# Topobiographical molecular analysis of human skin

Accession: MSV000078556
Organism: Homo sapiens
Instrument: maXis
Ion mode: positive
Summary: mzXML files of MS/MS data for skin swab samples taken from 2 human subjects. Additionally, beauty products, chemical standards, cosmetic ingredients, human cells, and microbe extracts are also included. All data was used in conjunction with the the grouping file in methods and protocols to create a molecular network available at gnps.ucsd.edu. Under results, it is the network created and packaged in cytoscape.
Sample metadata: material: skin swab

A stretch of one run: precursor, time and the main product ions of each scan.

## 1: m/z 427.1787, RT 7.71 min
273.200; 1.00
222.250; 0.38
278.348; 0.27
274.206; 0.18
253.207; 0.14
279.351; 0.14
240.276; 0.12
252.207; 0.12
176.219; 0.11
195.245; 0.09

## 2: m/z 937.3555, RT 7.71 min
513.560; 1.00
178.208; 0.98
177.204; 0.95
577.652; 0.74
578.667; 0.65
105.101; 0.58
341.320; 0.58
599.649; 0.58
115.148; 0.56
129.137; 0.56

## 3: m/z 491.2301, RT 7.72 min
177.201; 1.00
105.098; 0.41
319.328; 0.16
178.206; 0.16
266.310; 0.12
322.398; 0.09
248.281; 0.07
291.356; 0.06
292.353; 0.06
322.174; 0.06

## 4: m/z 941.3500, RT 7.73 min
177.144; 1.00
938.695; 0.42
105.065; 0.39
417.316; 0.31
123.082; 0.28
178.148; 0.26
937.694; 0.25
939.707; 0.25
599.475; 0.25
617.488; 0.25

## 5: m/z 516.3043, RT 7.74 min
177.145; 1.00
377.319; 0.30
105.066; 0.21
178.152; 0.18
513.391; 0.17
514.400; 0.12
482.510; 0.09
177.216; 0.08
375.190; 0.08
221.217; 0.08

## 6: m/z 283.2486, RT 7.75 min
247.240; 1.00
265.250; 0.87
167.140; 0.80
149.133; 0.71
177.162; 0.59
139.110; 0.56
266.252; 0.53
111.115; 0.52
121.100; 0.52
191.178; 0.52

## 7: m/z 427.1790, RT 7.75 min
273.027; 1.00
425.368; 0.09
131.082; 0.09
274.029; 0.09
251.055; 0.08
425.286; 0.07
308.260; 0.07
307.263; 0.07
135.080; 0.06
185.130; 0.06

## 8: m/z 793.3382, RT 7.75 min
177.089; 1.00
105.033; 0.76
790.526; 0.70
449.316; 0.69
791.534; 0.62
671.342; 0.59
774.506; 0.57
509.305; 0.56
111.042; 0.51
129.052; 0.49

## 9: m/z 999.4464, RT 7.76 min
255.156; 1.00
177.088; 0.51
677.338; 0.42
465.350; 0.39
599.275; 0.37
201.112; 0.35
996.536; 0.35
997.552; 0.34
745.336; 0.33
400.806; 0.31

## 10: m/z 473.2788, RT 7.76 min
471.269; 1.00
319.128; 0.42
471.317; 0.24
145.121; 0.19
320.136; 0.11
295.224; 0.08
431.310; 0.07
277.216; 0.06
299.261; 0.06
274.025; 0.06

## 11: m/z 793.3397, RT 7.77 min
790.531; 1.00
669.346; 0.63
111.043; 0.59
415.227; 0.58
177.087; 0.57
251.046; 0.55
378.198; 0.49
179.088; 0.46
669.418; 0.44
791.528; 0.41

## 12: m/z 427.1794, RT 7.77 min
273.026; 1.00
307.261; 0.57
93.069; 0.42
252.046; 0.35
308.254; 0.32
267.017; 0.26
253.050; 0.24
279.177; 0.24
274.034; 0.23
296.187; 0.22
